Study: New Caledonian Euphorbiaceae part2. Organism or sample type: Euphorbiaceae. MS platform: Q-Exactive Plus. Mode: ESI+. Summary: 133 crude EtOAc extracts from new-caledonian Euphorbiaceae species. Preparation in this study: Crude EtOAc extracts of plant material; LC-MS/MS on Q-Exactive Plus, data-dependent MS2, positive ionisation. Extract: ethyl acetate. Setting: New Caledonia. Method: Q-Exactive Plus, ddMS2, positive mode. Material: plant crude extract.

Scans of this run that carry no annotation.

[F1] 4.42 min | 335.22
81.070 9
91.055 7
93.070 9
107.086 8
119.086 10
128.882 5
133.102 5
149.096 6
153.125 5
173.133 6
269.132 6
287.144 7
317.203 8
335.219 100

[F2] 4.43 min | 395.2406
98.097 100
182.154 15
235.130 9
311.117 45
312.121 3
335.219 15
395.240 5

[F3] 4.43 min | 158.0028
55.935 14
74.938 8
76.934 3
78.998 18
88.969 3
90.948 3
97.008 31
102.092 4
106.992 100
107.951 3
115.964 19
117.960 10
125.003 98
128.951 17
133.974 3
135.945 8
146.961 5
153.956 2

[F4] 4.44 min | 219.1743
81.070 3
93.070 4
95.086 5
107.086 3
109.101 5
119.085 4
121.101 3
133.101 4
134.956 4
135.117 3
145.101 5
159.007 3
159.116 6
161.132 4
192.963 3
201.164 7
203.143 22
219.174 100

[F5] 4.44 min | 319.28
91.054 4
134.096 3
170.190 7
226.216 5
300.268 100
301.272 45
319.282 42

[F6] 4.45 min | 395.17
57.070 4
96.081 2
98.097 100
182.154 13
195.099 24
235.130 3
311.116 44
335.219 12

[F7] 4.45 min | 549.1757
415.081 10
427.073 17
429.098 19
438.109 8
439.079 9
441.095 7
443.075 66
443.120 25
444.078 9
454.105 22
457.091 100
458.091 18
459.104 24
460.110 6
472.114 37
473.119 11
487.138 62
488.139 8

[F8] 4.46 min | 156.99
53.940 3
72.938 3
74.938 29
78.997 16
92.948 10
97.008 29
106.992 84
110.072 3
113.964 2
115.964 100
116.972 2
125.003 97
126.955 4
133.950 3
133.975 17

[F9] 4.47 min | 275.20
55.055 19
67.055 24
79.055 22
81.070 37
91.054 26
93.070 29
95.086 30
105.070 65
107.086 27
119.085 61
121.101 20
131.085 22
133.101 61
145.101 22
147.117 60
159.117 27
161.132 21
275.200 100

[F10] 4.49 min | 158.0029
55.935 13
72.938 2
74.938 7
76.933 4
78.997 18
90.948 3
92.948 3
97.008 32
102.092 4
106.992 95
107.951 2
115.964 20
117.960 9
125.003 100
128.951 16
133.975 3
135.945 8
146.961 5

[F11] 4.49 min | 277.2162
55.019 44
55.055 40
67.055 61
69.070 38
79.055 52
81.070 76
83.086 37
93.070 100
95.086 65
105.070 37
107.086 70
109.101 32
111.081 77
119.086 33
121.101 49
133.101 46
135.117 47
277.216 46

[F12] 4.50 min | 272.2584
57.071 17
58.066 37
71.086 12
85.102 5
102.055 2
104.071 55
135.080 3
272.258 100

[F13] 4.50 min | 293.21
67.055 44
69.071 41
71.086 86
79.055 37
81.070 49
83.086 41
91.055 31
93.070 55
95.049 59
95.086 52
99.081 45
107.049 62
107.086 34
133.101 33
151.112 100
161.096 41
163.112 68
177.127 49

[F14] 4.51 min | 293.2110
55.055 36
67.055 55
69.070 50
71.086 79
79.055 38
81.070 54
83.086 44
91.055 38
93.070 62
95.049 54
95.086 62
99.081 38
107.049 53
107.086 38
111.081 42
151.112 100
163.112 52
177.127 47

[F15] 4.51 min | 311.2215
55.055 10
57.071 15
64.887 13
67.055 12
71.086 11
81.071 14
83.086 16
93.070 15
95.086 18
98.097 25
99.081 13
107.086 11
111.044 10
121.101 10
133.101 16
153.054 9
209.117 100
237.112 25

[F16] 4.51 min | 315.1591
95.086 16
157.065 7
171.080 5
173.096 18
175.075 18
189.091 8
199.075 33
203.107 11
213.091 11
215.107 14
225.128 5
227.143 19
245.081 5
269.153 100
270.157 11
287.165 8
297.149 6
315.159 49

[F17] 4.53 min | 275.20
67.055 35
71.086 62
81.070 47
91.055 46
93.070 44
95.086 49
99.081 43
105.070 67
107.049 32
119.086 69
133.101 74
145.101 35
147.117 54
159.117 83
161.096 59
163.111 31
257.190 45
275.200 100

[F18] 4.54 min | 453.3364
81.070 42
95.086 76
107.086 76
109.101 67
119.086 77
121.101 59
133.101 55
135.117 39
145.101 51
147.117 43
159.117 59
161.133 46
175.148 39
187.148 55
189.164 82
201.164 100
215.179 34
219.174 34

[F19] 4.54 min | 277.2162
55.055 25
67.055 41
69.070 30
79.055 46
81.070 63
83.086 23
93.070 100
95.086 51
107.086 66
109.101 26
111.081 20
119.086 25
121.101 59
133.101 27
135.117 58
147.117 21
149.132 32
277.216 34

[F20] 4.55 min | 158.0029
55.935 13
57.071 4
74.938 9
76.933 4
78.997 18
90.948 3
97.008 31
102.092 4
106.992 92
115.964 23
117.960 11
125.003 100
128.951 16
130.008 3
133.974 3
135.945 8
146.961 4
153.956 3

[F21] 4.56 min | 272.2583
57.071 13
58.066 31
71.086 7
85.101 4
95.086 5
97.065 4
100.076 30
104.071 50
107.086 2
109.102 2
119.086 5
133.101 6
145.101 6
159.080 2
169.101 5
170.104 3
254.248 4
272.258 100

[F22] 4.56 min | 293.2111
67.055 10
71.086 14
81.070 10
83.086 6
91.055 6
93.070 10
95.050 30
95.086 13
99.081 8
105.070 6
107.086 9
119.086 8
133.101 7
149.096 7
151.112 100
159.117 6
163.112 9
177.127 9

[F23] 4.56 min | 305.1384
81.071 5
95.086 5
107.086 3
119.086 3
145.101 5
173.096 20
189.091 5
201.090 16
217.086 11
233.081 97
234.084 10
243.139 3
245.081 84
245.117 4
246.085 5
259.133 11
287.126 24
305.135 100

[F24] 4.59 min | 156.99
72.938 3
73.029 4
74.938 30
78.998 13
92.948 10
97.008 23
106.992 63
110.071 3
113.964 3
115.964 100
116.972 3
125.003 73
126.956 3
133.975 18

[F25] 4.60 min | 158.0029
55.935 13
74.938 8
76.933 3
78.997 17
90.948 3
92.948 2
97.008 30
102.092 4
106.992 92
107.951 2
115.964 21
117.960 10
125.003 100
128.951 15
133.975 4
135.945 7
146.961 4
153.956 2

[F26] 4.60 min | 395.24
81.070 3
98.097 100
182.154 13
195.099 11
311.117 48
312.120 4
335.219 6
395.239 5

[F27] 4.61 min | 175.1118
72.938 2
105.070 22
106.992 5
116.972 3
119.049 12
119.086 21
125.003 3
129.070 3
133.101 11
133.930 8
134.954 4
142.078 12
147.080 3
151.940 5
152.964 4
157.101 57
158.104 3
175.112 100

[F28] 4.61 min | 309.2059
57.034 13
67.055 14
79.055 4
81.070 9
85.065 28
93.070 5
95.049 24
95.086 8
105.070 3
107.086 9
109.065 10
109.101 4
113.060 100
135.080 13
249.145 13
275.162 5
277.141 4
291.195 4

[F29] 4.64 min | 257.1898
55.055 14
57.070 10
64.987 8
69.071 23
83.086 16
97.101 17
121.065 36
147.080 33
159.080 26
161.096 55
173.096 100
175.111 23
187.112 54
201.127 31
215.143 10
234.951 10
240.096 43
257.190 28

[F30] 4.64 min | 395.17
85.065 2
98.097 100
182.154 16
311.117 52
312.119 4
335.217 5

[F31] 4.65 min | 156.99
63.907 3
72.938 2
74.938 30
78.998 12
92.949 10
97.008 22
106.992 62
110.072 3
113.964 3
115.964 100
116.973 2
125.003 69
126.955 3
133.975 18
142.078 3

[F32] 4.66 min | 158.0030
55.935 11
74.938 9
76.933 3
78.998 17
90.948 3
92.948 3
97.008 32
102.092 4
106.992 91
115.964 23
117.960 11
125.003 100
128.951 15
130.008 2
133.975 4
135.945 7
146.961 4
153.956 3

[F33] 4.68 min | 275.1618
55.055 27
67.055 27
79.055 27
81.070 40
83.086 24
91.055 42
93.070 37
95.086 38
105.070 74
107.086 43
119.086 89
121.101 26
131.085 33
133.101 100
145.102 49
147.117 64
159.117 42
173.132 28

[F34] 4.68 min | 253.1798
55.055 53
57.034 68
67.055 53
69.070 100
79.055 44
81.070 78
83.086 70
91.054 46
93.070 74
95.086 91
97.101 51
107.086 87
109.065 60
109.101 39
111.081 44
119.086 81
121.101 52
133.101 44

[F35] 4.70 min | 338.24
67.055 7
81.071 9
107.086 13
109.102 9
121.101 8
195.056 7
243.006 8
243.144 8
319.211 8
324.790 6
331.113 8
338.237 100

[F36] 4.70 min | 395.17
96.081 4
98.097 100
99.100 3
182.154 17
294.091 3
311.117 52
312.120 3
353.199 4
395.175 3

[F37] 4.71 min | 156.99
53.940 2
74.938 32
78.997 12
92.948 11
97.008 24
106.992 63
110.072 2
113.964 2
114.967 2
115.964 100
116.973 3
125.003 73
126.955 3
133.975 19

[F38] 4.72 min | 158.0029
55.935 11
74.938 9
76.934 4
78.997 18
90.948 3
92.948 3
97.008 31
102.092 4
106.992 90
115.964 24
117.960 11
125.003 100
128.951 14
130.008 2
133.975 4
135.945 7
146.961 4
148.018 2

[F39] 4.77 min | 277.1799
67.055 9
79.055 7
81.070 7
93.070 9
95.086 16
97.065 100
107.086 13
109.101 23
121.101 7
123.081 11
125.060 61
125.096 10
135.117 7
137.096 7
151.112 46
153.127 13
164.120 22
165.127 13

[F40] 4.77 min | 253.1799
55.055 7
67.055 10
69.070 8
79.055 14
81.070 66
83.086 10
93.070 17
95.086 26
105.070 8
107.086 29
109.065 100
109.102 12
119.086 19
121.102 15
125.096 11
133.101 11
147.117 7
235.169 18

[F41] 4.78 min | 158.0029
55.935 10
74.938 10
76.933 4
78.998 18
90.948 3
92.948 3
97.008 33
102.092 4
106.992 96
115.964 25
116.973 4
117.960 13
125.003 100
128.951 13
133.975 5
135.945 7
146.961 4
158.003 2

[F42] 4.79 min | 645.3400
56.075 2
109.101 2
255.135 3
323.161 4
327.157 45
341.172 100
342.176 10
528.428 2

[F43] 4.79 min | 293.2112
55.055 5
63.885 10
67.055 12
69.071 7
81.070 7
95.049 7
95.086 12
97.102 5
105.034 11
107.086 7
109.102 100
119.086 7
121.101 7
125.096 7
133.101 9
137.096 6
147.117 7
151.112 6

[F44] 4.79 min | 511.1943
83.050 8
95.050 2
105.034 42
106.037 2
123.167 1
137.060 2
161.096 2
175.811 1
189.091 2
253.733 1
290.174 1
329.135 2
389.156 2
391.153 4
419.825 1
451.170 10
457.712 1
511.194 100

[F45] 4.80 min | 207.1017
105.070 2
115.964 10
133.101 5
137.060 2
143.085 2
146.073 3
161.096 65
162.099 4
179.107 9
184.969 4
189.091 100
190.094 7
207.101 30

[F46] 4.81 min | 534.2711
63.952 8
63.956 24
95.050 5
105.034 100
106.037 16
107.086 4
135.080 4
145.101 24
146.105 3
161.096 4
173.096 42
174.099 8
185.133 8
191.106 5
203.143 17
213.127 11
231.138 4
249.148 4

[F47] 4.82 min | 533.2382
95.049 2
97.064 4
105.034 100
109.065 3
119.085 3
135.080 5
145.101 21
157.102 3
161.095 2
170.109 3
173.096 52
175.148 5
185.133 11
191.107 9
203.143 15
213.128 9
231.138 10
249.148 8

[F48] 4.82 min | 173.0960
72.938 1
90.948 2
91.055 2
105.070 5
117.070 5
121.008 2
129.070 1
130.078 3
130.967 1
131.086 3
143.085 2
145.065 3
145.101 52
146.105 2
149.960 2
155.085 17
158.073 35
173.096 100

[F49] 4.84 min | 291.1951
57.071 100
64.090 21
67.055 24
79.055 13
85.065 82
93.070 15
95.050 25
107.086 19
109.102 19
119.086 17
137.096 25
145.101 30
147.081 17
163.112 17
173.096 26
203.143 15
207.138 16
245.190 15

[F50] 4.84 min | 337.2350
73.086 2
105.034 40
106.037 11
107.086 3
109.945 3
145.101 6
173.097 30
337.235 100

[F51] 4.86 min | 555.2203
65.918 4
105.034 100
106.037 4
121.065 5
145.101 24
163.112 7
173.096 21
185.133 5
191.107 20
203.143 10
213.128 4
231.138 11
249.149 4
313.141 4
373.160 4
433.183 10
495.198 8
555.217 14

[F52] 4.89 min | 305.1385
67.055 2
173.096 6
201.091 3
217.086 5
233.081 100
234.084 6
245.081 20
245.117 3
259.096 2
259.134 3
269.117 2
287.128 38
288.131 3
305.136 19

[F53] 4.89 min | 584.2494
63.895 44
83.050 13
95.049 3
105.034 100
135.080 3
145.065 3
147.080 3
159.080 5
163.075 3
171.119 2
187.075 3
189.128 3
205.086 5
299.165 3
348.071 3

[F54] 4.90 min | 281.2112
55.055 27
67.055 58
69.070 27
71.086 100
79.055 30
81.070 50
83.086 28
93.070 42
95.050 38
95.086 50
97.102 27
99.081 62
107.086 34
109.102 49
137.096 45
151.112 92
263.201 57
281.212 33

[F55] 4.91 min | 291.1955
55.055 38
57.034 60
67.055 48
79.055 57
81.070 83
83.086 38
91.055 51
93.070 60
107.086 59
109.065 49
119.086 60
131.085 65
135.080 100
145.101 52
149.096 41
217.159 42
273.185 45
291.194 40

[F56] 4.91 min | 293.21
55.055 34
57.070 29
67.055 35
81.070 55
93.070 48
95.050 42
95.086 45
105.070 29
107.086 29
109.101 34
119.085 32
121.101 30
137.096 100
145.101 25
149.096 25
151.112 57
275.201 41
293.209 47

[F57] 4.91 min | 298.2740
55.055 28
56.050 22
67.055 62
69.070 44
79.055 26
81.070 70
82.066 20
83.086 28
91.055 23
93.070 30
95.086 66
97.101 16
107.086 28
109.101 33
121.101 23
250.253 39
262.252 22
280.263 100

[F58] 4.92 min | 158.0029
55.935 9
72.045 5
74.938 11
76.934 5
78.998 17
92.949 3
97.008 32
102.092 4
106.992 90
115.964 27
117.960 13
125.003 100
128.951 12
130.008 3
133.975 5
135.945 6
146.961 4
148.018 2

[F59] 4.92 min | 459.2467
67.055 1
81.070 2
88.973 1
89.060 1
94.027 1
95.086 1
109.101 2
119.086 6
121.101 1
123.116 1
135.116 1
161.132 1
173.133 1
181.058 33
187.147 1
301.177 2
413.302 1
459.246 100

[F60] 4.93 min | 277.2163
55.055 22
67.055 43
69.070 29
79.055 51
81.070 54
91.055 20
93.070 100
95.086 57
105.070 21
107.086 70
109.102 29
119.086 22
121.101 70
133.101 25
135.117 57
147.117 27
149.132 39
277.216 44

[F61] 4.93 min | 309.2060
55.055 20
67.055 21
69.070 24
71.086 100
81.070 31
93.070 26
95.049 27
95.086 41
99.081 86
107.049 20
107.086 29
119.086 20
151.112 45
175.112 21
179.106 35
193.122 42
245.190 22
291.195 24

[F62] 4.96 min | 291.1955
67.055 18
71.086 100
81.070 22
91.055 19
93.070 22
95.050 21
95.086 28
99.081 72
107.049 19
107.086 23
109.065 19
131.086 21
135.080 27
151.112 27
175.111 23
193.123 30
245.190 24
291.195 24

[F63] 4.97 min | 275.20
67.055 37
79.055 29
81.070 58
91.055 49
93.070 43
95.086 41
105.070 77
107.086 47
109.102 30
119.086 91
121.101 35
131.086 34
133.101 96
145.101 38
147.117 73
149.096 33
159.117 37
275.200 100

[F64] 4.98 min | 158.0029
55.935 10
74.938 11
76.933 4
78.998 18
92.948 3
97.008 31
102.092 4
106.992 91
115.964 27
117.960 12
125.003 100
128.951 11
130.008 2
133.975 5
135.945 5
135.970 2
146.961 4
158.003 2

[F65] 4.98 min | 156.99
74.938 33
78.998 9
92.948 10
97.008 18
106.992 50
110.072 2
115.964 100
116.973 3
125.003 56
126.955 2
133.975 18

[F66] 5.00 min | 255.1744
55.055 8
81.070 9
95.086 27
109.101 20
121.065 14
135.080 8
147.080 45
159.080 18
161.096 38
171.080 32
173.096 24
185.096 100
186.099 8
199.112 76
213.127 44
226.135 17
227.142 12
255.174 73

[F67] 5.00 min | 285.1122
67.055 4
95.086 3
103.054 3
116.972 5
131.049 62
132.052 3
171.080 6
181.049 100
182.053 4
233.900 8
238.879 4
253.085 2
257.117 4
285.112 81

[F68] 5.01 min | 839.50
309.188 2
372.226 2
395.227 3
472.292 4
518.295 48
519.297 6
573.336 8
585.339 3
601.330 13
602.335 3
627.389 6
632.373 22
633.377 4
645.394 12
712.439 8
811.505 28
812.510 7
839.499 100

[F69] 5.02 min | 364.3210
57.071 2
70.066 2
86.061 2
88.076 8
91.055 100
92.058 3
102.092 5
118.086 6
212.237 2
242.248 14
254.247 4
256.263 55
257.267 4
272.258 36
273.261 2
364.321 27

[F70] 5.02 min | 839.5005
296.158 5
443.262 5
518.295 62
519.298 25
573.338 14
574.338 6
601.332 16
602.336 9
627.382 7
632.374 23
633.379 14
645.394 12
646.397 8
712.438 10
713.438 7
811.506 22
812.508 27
839.500 100

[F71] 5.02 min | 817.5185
84.081 3
100.112 100
101.116 3
128.107 4
129.066 2
156.102 3
225.123 2
256.166 11
308.197 11
336.191 7
407.266 12
435.256 3

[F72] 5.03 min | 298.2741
55.055 29
56.050 21
57.071 22
67.055 58
69.071 59
79.055 32
81.070 71
82.066 23
83.086 45
93.070 30
95.086 68
97.101 24
107.086 27
109.101 30
119.086 23
121.101 25
250.253 35
280.263 100

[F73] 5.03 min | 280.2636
55.055 28
56.050 19
57.071 29
67.055 71
69.071 62
79.055 32
81.070 79
82.066 20
83.086 36
93.070 30
95.086 70
97.102 24
107.086 19
109.101 32
121.101 19
250.253 27
262.253 18
280.263 100

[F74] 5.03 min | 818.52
84.081 2
100.112 100
101.116 8
128.107 5
129.066 2
156.102 2
225.123 2
256.165 10
257.169 2
308.197 11
309.199 3
336.191 6
407.266 10
408.270 4
435.253 3
436.257 3
